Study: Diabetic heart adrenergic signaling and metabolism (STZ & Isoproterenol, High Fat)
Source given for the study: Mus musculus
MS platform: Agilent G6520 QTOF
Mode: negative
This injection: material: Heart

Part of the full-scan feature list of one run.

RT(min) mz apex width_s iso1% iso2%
10.70 345.089 1.3e3 8 - -
10.99 286.909 1.4e3 34 - -
11.16 195.811 1.6e3 52 - -
11.33 345.088 1.6e3 12 - -
11.39 249.039 1.6e3 52 - -
11.66 274.053 2.2e3 145 - -
11.67 247.043 3.6e3 231 - -
11.79 325.029 2.4e3 108 - -
11.79 442.135 1.3e3 47 - -
11.92 443.133 1.7e3 53 - -
11.96 345.090 2.1e3 190 - -
12.07 195.811 1.7e3 68 - -
12.14 325.025 2.2e3 5 - -
12.34 197.808 2.2e3 267 - -
12.35 325.025 2.6e3 327 - -
12.50 461.276 1.3e3 51 - -
12.59 195.811 1.6e3 137 - -
12.72 487.287 1.5e3 10 - -
12.77 176.046 1.3e3 58 - -
12.78 443.133 1.3e3 93 - -
12.83 283.265 1.5e3 146 - -
13.07 196.904 1.4e3 63 - -
13.30 292.892 1.4e3 50 - -
13.50 176.897 1.5e3 86 - -
13.50 160.842 1.4e3 230 - -
13.68 461.273 1.6e3 16 - -
13.88 959.975 1.5e3 278 - -
13.99 162.839 1.3e3 211 - -
14.04 447.275 1.5e3 55 - -
14.29 562.036 2.8e3 11 26 -
14.31 662.103 2.7e3 11 24 -
14.33 540.054 2.7e4 10 20 5
14.33 176.898 1.4e3 178 - -
14.33 720.061 1.4e3 10 36 54
14.38 198.956 1.4e3 68 - -
14.77 336.899 1.4e3 104 - -
14.77 434.297 1.4e3 97 - -
14.81 194.907 6.1e3 428 - -
14.94 247.044 1.9e3 19 - -
15.19 336.901 1.3e3 25 - -
15.29 247.043 1.9e3 156 - -
15.35 272.885 2.5e3 162 - -
15.62 306.077 1.4e3 47 - -
15.70 463.278 1.4e3 30 - -
15.70 345.091 1.3e3 89 - -
15.72 435.283 1.3e3 27 - -
15.77 219.847 1.3e3 30 - -
15.79 447.276 1.7e3 141 - -
15.92 408.283 1.3e3 95 - -
15.95 489.280 2.0e3 171 - -
16.13 336.899 1.8e3 77 - -
16.28 503.278 1.4e3 131 - -
16.30 463.273 1.5e3 28 - -
16.33 297.823 1.3e3 125 - -
16.37 463.279 1.5e3 8 - -
16.37 408.283 1.4e3 35 - -
16.43 581.368 1.4e3 168 - -
16.52 435.284 1.4e3 39 - -
16.56 447.273 1.7e3 12 41 -
16.60 434.298 2.0e3 238 - -
16.60 116.930 1.3e3 43 - -
16.60 503.277 1.3e3 19 - -
16.66 463.275 1.5e3 22 34 -
16.86 433.297 5.4e3 266 - -
16.93 345.090 1.3e3 44 - -
16.96 435.283 1.4e3 25 36 -
17.06 463.275 1.6e3 16 - -
17.06 312.907 1.3e3 48 - -
17.15 174.957 1.5e3 117 - -
17.18 297.823 1.3e3 56 - -
17.24 449.291 2.0e3 205 - -
17.28 503.277 1.5e3 63 - -
17.38 435.286 1.4e3 41 - -
17.38 581.368 1.3e3 137 - -
17.44 312.906 1.3e3 19 - -
17.48 488.281 1.3e3 14 - -
17.61 390.255 1.5e3 151 - -
17.64 176.898 1.3e3 21 - -
17.68 489.280 2.2e3 158 34 -
17.69 247.045 1.4e3 27 - -
17.71 274.882 1.5e3 103 - -
17.76 407.281 5.5e3 208 - -
17.79 272.884 2.4e3 185 23 -
17.79 463.272 1.8e3 70 - -
17.79 435.283 1.4e3 77 - -
17.83 364.890 2.9e3 175 - -
17.94 487.284 3.4e3 281 - -
17.99 447.275 1.9e3 124 - -
18.02 233.925 6.6e3 215 - -
18.09 449.292 1.8e3 70 - -
18.11 174.957 1.6e3 83 - -
18.12 288.910 7.3e3 232 - -
18.16 196.905 2.4e3 264 - -
18.21 390.255 1.3e3 11 - -
18.22 503.277 1.5e3 22 - -
18.24 461.273 3.6e3 244 - -
18.24 268.902 1.9e3 207 - -
18.24 983.999 1.5e3 154 - -
18.26 210.932 4.0e3 326 - -
18.27 310.903 3.3e3 158 - -
18.29 329.033 2.0e3 9 - -
18.31 329.029 1.7e3 8 - -
18.31 274.881 1.3e3 9 - -
18.32 232.925 3.7e4 258 - -
18.41 154.948 8.7e3 275 - -
18.46 312.907 1.9e3 76 - -
18.46 274.883 1.7e3 24 - -
18.47 292.892 5.6e3 174 - -
18.50 408.282 1.7e3 136 - -
18.52 198.955 2.1e3 249 - -
18.55 205.072 1.4e3 14 - -
18.55 156.947 1.3e3 89 - -
18.57 325.026 1.4e3 19 - -
18.59 503.279 1.3e3 24 - -
18.60 247.048 1.3e3 7 - -
18.62 172.958 1.3e4 312 - -
18.62 275.221 1.5e3 142 - -
18.62 209.935 1.4e3 91 - -
18.62 293.891 1.3e3 46 - -
18.64 287.913 2.5e3 203 - -
18.65 286.913 1.3e4 250 - -
18.65 136.937 3.6e3 194 - -
18.70 234.923 5.9e3 271 - -
18.70 258.922 4.3e3 233 - -
18.74 297.823 1.3e3 79 - -
18.77 214.915 3.0e3 186 - -
18.77 366.888 1.7e3 89 - -
18.77 274.881 1.3e3 12 - -
18.79 208.935 8.7e3 353 - -
18.80 336.900 2.5e3 135 - -
18.80 309.102 1.4e3 17 - -
18.85 117.031 2.9e3 6 - -
18.87 433.309 4.5e3 7 - -
18.87 408.295 1.5e3 8 - -
18.89 237.002 3.5e3 7 - -
18.89 449.304 1.9e3 6 - -
18.89 173.970 1.3e3 7 - -
18.90 133.028 2.0e4 6 6 -
18.90 119.036 1.5e4 11 - -
18.90 318.993 4.5e3 7 15 14
18.90 314.977 3.2e3 8 - -
18.90 74.036 2.6e3 7 - -
18.90 71.026 2.1e3 7 - -
18.90 317.996 1.6e3 6 - -
18.92 115.017 7.8e3 6 - -
18.92 154.961 7.4e3 6 - -
18.92 487.296 2.8e3 7 - -
18.92 255.247 1.4e3 7 - -
18.92 257.939 1.3e3 6 - -
18.94 503.289 1.6e3 9 - -
19.04 287.913 2.4e3 22 - -
19.04 434.301 1.5e3 7 - -
19.05 366.890 1.4e3 20 - -
19.09 288.911 6.5e3 22 17 -
19.09 155.948 1.5e3 28 - -
19.10 275.220 1.3e3 48 - -
19.12 134.897 1.8e3 33 - -
19.17 407.281 4.8e3 139 - -
19.17 229.013 4.4e3 9 - -
19.18 171.007 7.8e3 7 6 -
19.20 96.971 2.6e3 10 - -
19.23 265.043 1.1e4 9 - -
19.25 259.023 7.7e3 9 9 -
19.25 289.035 6.9e3 10 - -
19.28 784.149 1.6e4 10 33 9
19.30 274.882 1.6e3 20 - -
19.35 174.956 1.6e3 23 - -
19.38 263.007 1.9e3 32 - -
19.40 252.916 5.0e3 5 - -
19.40 118.943 5.0e3 9 - -
19.40 263.004 1.6e3 16 - -
19.40 96.963 1.5e3 7 - -
19.40 664.118 1.4e3 9 - -
19.42 348.906 2.0e3 7 - -
19.42 330.899 1.9e3 5 - -
19.42 176.899 1.8e3 15 - -
19.42 216.911 1.3e3 5 - -
19.45 174.952 1.6e3 6 - -
19.48 309.102 1.5e3 18 - -
19.53 461.272 3.1e3 163 - -
19.55 288.945 1.2e4 4 - -
19.55 366.924 4.1e3 14 - -
19.55 198.955 4.1e3 20 17 -
19.55 365.926 1.4e3 9 - -
19.65 487.284 2.6e3 139 37 -
19.65 174.957 1.7e3 42 - -
19.67 408.282 1.6e3 104 - -
19.67 268.902 1.6e3 100 - -
19.73 286.913 1.4e4 158 - -
19.73 447.275 1.5e3 139 - -
19.73 434.298 1.4e3 117 - -
19.81 366.898 1.3e3 4 - -
19.85 361.075 2.5e4 9 - -
19.85 346.057 1.4e4 9 17 5
19.86 360.074 2.9e3 10 - -
19.95 174.955 1.5e3 17 - -
19.98 274.881 1.8e3 41 - -
20.05 463.272 1.4e3 62 - -
20.06 233.925 6.7e3 460 - -
20.06 122.968 1.9e3 443 - -
20.06 257.925 1.4e3 72 - -
20.08 112.938 3.8e3 11 - -
20.13 121.030 2.0e3 9 - -
20.13 165.019 1.5e3 8 - -
20.21 209.935 1.3e3 113 - -
20.23 232.925 3.8e4 463 - -
20.23 174.955 2.1e3 13 - -
20.33 275.221 1.5e3 31 - -
20.36 449.291 1.4e3 91 - -
20.38 983.997 1.3e3 113 - -
20.38 116.963 1.3e3 19 - -
20.43 287.913 2.4e3 145 - -
20.46 292.892 6.7e3 450 - -
20.46 174.957 2.1e3 6 - -
20.48 366.889 1.9e3 130 - -
20.53 288.911 6.9e3 143 - -
20.54 234.923 5.7e3 160 - -
20.54 297.824 1.3e3 74 - -
20.59 263.007 1.3e3 11 - -
20.61 293.892 1.5e3 159 - -
20.61 463.273 1.4e3 19 - -
20.68 310.903 3.6e3 156 - -
20.69 364.890 3.3e3 157 - -
20.76 214.915 3.1e3 460 - -
20.79 260.920 1.3e3 106 - -
20.84 362.052 1.1e4 9 12 -
20.88 384.032 1.5e3 11 - -
20.94 116.930 3.2e3 18 14 -
20.96 194.907 1.7e4 21 - -
20.96 176.897 3.9e3 21 22 -
20.96 195.906 3.3e3 23 - -
20.96 350.861 3.1e3 21 30 -
20.98 272.884 1.2e4 21 24 27
20.98 134.895 5.4e3 17 13 41
20.98 116.961 1.8e3 79 - -
21.01 270.896 1.4e3 15 - -
21.03 196.905 3.1e3 159 - -
21.03 314.906 1.2e3 57 - -
21.16 352.859 1.6e3 351 - -
21.31 294.891 1.3e3 155 - -
21.37 337.899 1.7e3 135 - -
21.70 275.018 7.5e3 8 - -
21.70 297.004 1.7e3 6 - -
21.82 489.278 1.3e3 48 - -
21.90 194.911 4.4e3 67 - -
22.05 742.068 8.7e3 10 27 9
22.05 764.050 2.1e3 11 27 -
22.05 417.099 1.6e3 9 - -
22.07 620.020 6.4e3 9 21 6
22.07 371.975 3.8e3 9 - -
22.09 197.040 3.7e4 9 - -
22.09 191.020 2.9e4 9 8 -
22.09 378.992 2.0e4 9 14 9
22.09 372.972 1.4e4 10 21 9
22.09 301.014 9.4e3 9 9 7
22.09 116.026 8.6e3 9 - -
22.09 294.994 7.5e3 9 15 -
22.09 111.010 7.1e3 9 - -
22.09 377.994 5.2e3 9 - -
22.09 456.969 3.5e3 11 26 16
22.09 293.995 1.7e3 7 - -
22.10 450.949 2.8e3 10 25 18
22.10 300.018 2.8e3 9 - -
22.10 134.037 1.5e3 11 - -
22.37 196.976 1.7e3 7 - -
22.38 337.900 1.6e3 31 - -
22.40 311.907 1.6e3 121 - -
22.45 257.925 2.1e3 160 - -
22.47 259.922 1.7e3 123 - -
22.67 314.908 1.4e3 27 - -
22.68 335.903 1.7e3 105 - -
22.73 260.920 1.5e3 20 - -
22.73 487.283 1.3e3 69 - -
22.87 246.959 1.7e3 9 - -
22.88 324.937 4.4e3 9 - -
22.88 166.975 2.9e3 8 - -
22.88 322.931 2.7e3 9 23 -
22.88 116.961 2.1e3 119 - -
22.90 168.982 4.2e3 9 - -
22.90 194.912 3.3e3 7 - -
22.90 78.960 3.3e3 8 - -
22.90 402.913 2.5e3 9 18 -
22.90 150.971 1.6e3 9 - -
22.90 228.947 1.3e3 11 - -
22.92 156.946 2.2e3 55 - -
23.03 194.917 2.8e3 7 - -
23.33 330.919 1.4e3 118 - -
23.35 350.861 1.5e3 116 - -
23.45 314.906 1.4e3 79 - -
23.51 294.890 1.4e3 88 - -
23.66 426.023 9.5e3 11 15 -
23.79 260.921 1.4e3 62 - -
23.84 345.010 4.6e3 11 - -
23.86 338.990 3.1e3 11 - -
23.86 366.991 1.3e3 12 - -
24.01 260.919 1.4e3 29 - -
24.23 966.000 2.0e3 693 - -
24.23 260.920 1.4e3 21 - -
24.26 338.897 1.9e3 225 - -
24.41 294.890 1.2e3 39 - -
24.46 314.905 1.4e3 22 - -
24.47 174.956 2.6e3 395 - -
24.51 807.986 1.6e3 10 - -
24.52 194.921 2.6e3 22 - -
24.52 474.843 1.7e3 125 - -
24.69 311.908 1.4e3 47 - -
24.74 259.922 2.0e3 132 - -
24.82 474.843 1.8e3 106 - -
24.86 314.904 1.3e3 13 - -
24.94 442.018 5.6e3 13 16 -
24.94 155.948 2.0e3 331 - -
24.95 230.917 1.3e3 80 - -
25.00 808.118 1.0e4 13 31 13
25.00 263.006 3.4e3 100 - -
25.00 116.962 2.2e3 100 - -
25.02 403.557 5.4e3 13 38 -
25.02 830.099 1.8e3 13 35 -
25.14 366.889 1.5e3 127 - -
25.20 260.920 1.7e3 64 - -
25.27 259.922 2.3e3 85 - -
25.29 314.909 1.4e3 15 - -
25.39 397.865 1.6e3 201 - -
25.54 314.907 1.5e3 53 - -
25.58 260.919 1.5e3 17 - -
25.63 194.921 2.6e3 30 - -
25.70 336.899 8.2e3 331 26 -
25.70 335.903 2.2e3 225 - -
25.70 116.962 1.9e3 49 - -
25.70 395.869 1.3e3 187 - -
25.72 136.937 5.6e3 470 - -
25.73 744.083 1.5e3 10 33 -
25.73 350.861 1.5e3 96 - -
25.78 274.882 2.0e3 230 - -
25.78 230.917 1.2e3 48 - -
25.83 173.958 3.0e3 348 - -
25.87 396.866 4.6e3 257 - -
25.88 176.046 1.3e3 49 - -
25.88 294.890 1.3e3 127 - -
25.90 194.907 2.8e3 6 - -
25.90 194.936 2.6e3 6 - -
25.93 311.908 1.4e3 97 - -
25.98 154.948 1.5e4 473 - -
26.00 172.958 2.2e4 479 - -
26.02 440.873 1.7e3 249 - -
26.03 330.919 1.7e3 158 - -
26.05 314.906 1.6e3 22 - -
26.07 194.923 2.4e3 10 - -
26.10 194.906 2.6e3 8 - -
26.13 312.908 3.1e3 390 - -
26.13 505.989 1.4e3 22 - -
26.15 194.936 2.3e3 8 - -
26.20 257.925 2.7e3 265 - -
26.23 258.922 9.8e3 577 - -
26.25 397.867 1.3e3 10 - -
26.31 314.909 1.4e3 51 - -
26.35 260.921 1.6e3 46 - -
26.43 198.955 2.3e3 172 - -
26.45 432.266 2.1e3 24 - -
26.45 475.294 1.3e3 13 - -
26.46 635.353 1.4e3 7 - -
26.48 196.905 2.2e3 97 - -
26.50 661.370 1.9e3 23 - -
26.51 463.269 1.5e3 12 - -
26.53 682.354 1.4e3 13 - -
26.53 619.345 1.4e3 28 - -
26.55 607.381 2.2e3 26 - -
26.55 416.271 1.9e3 55 29 -
26.55 663.355 1.6e3 18 - -
26.55 725.368 1.3e3 17 - -
26.56 709.356 1.3e3 25 58 -
26.56 689.359 1.2e3 18 - -
26.58 617.350 2.0e3 36 45 -
26.58 753.378 1.8e3 22 62 -
26.58 591.331 1.6e3 12 - -
26.58 697.353 1.6e3 25 - -
26.58 671.350 1.6e3 16 50 -
26.58 423.275 1.3e3 46 - -
26.58 209.936 1.3e3 32 - -
26.60 699.380 2.7e3 19 50 64
26.60 488.283 1.5e3 40 - -
26.60 501.269 1.5e3 44 - -
26.60 637.357 1.4e3 24 - -
26.60 675.365 1.4e3 32 - -
26.60 674.367 1.3e3 21 - -
26.61 729.372 1.4e3 23 - -
26.61 274.885 1.4e3 10 - -
26.61 515.284 1.3e3 23 - -
26.63 433.297 6.6e3 44 33 -
26.63 461.279 3.1e3 33 42 -
26.63 727.366 1.5e3 27 - -
26.65 592.334 1.3e3 22 - -
26.65 268.903 1.3e3 62 - -
26.66 447.277 2.5e3 41 - -
26.66 673.366 2.3e3 30 - -
26.66 635.359 2.1e3 38 - -
26.66 503.280 1.8e3 48 - -
26.66 459.308 1.7e3 33 - -
26.66 473.283 1.5e3 39 - -
26.68 208.935 8.4e3 302 - -
26.68 449.291 2.2e3 46 - -
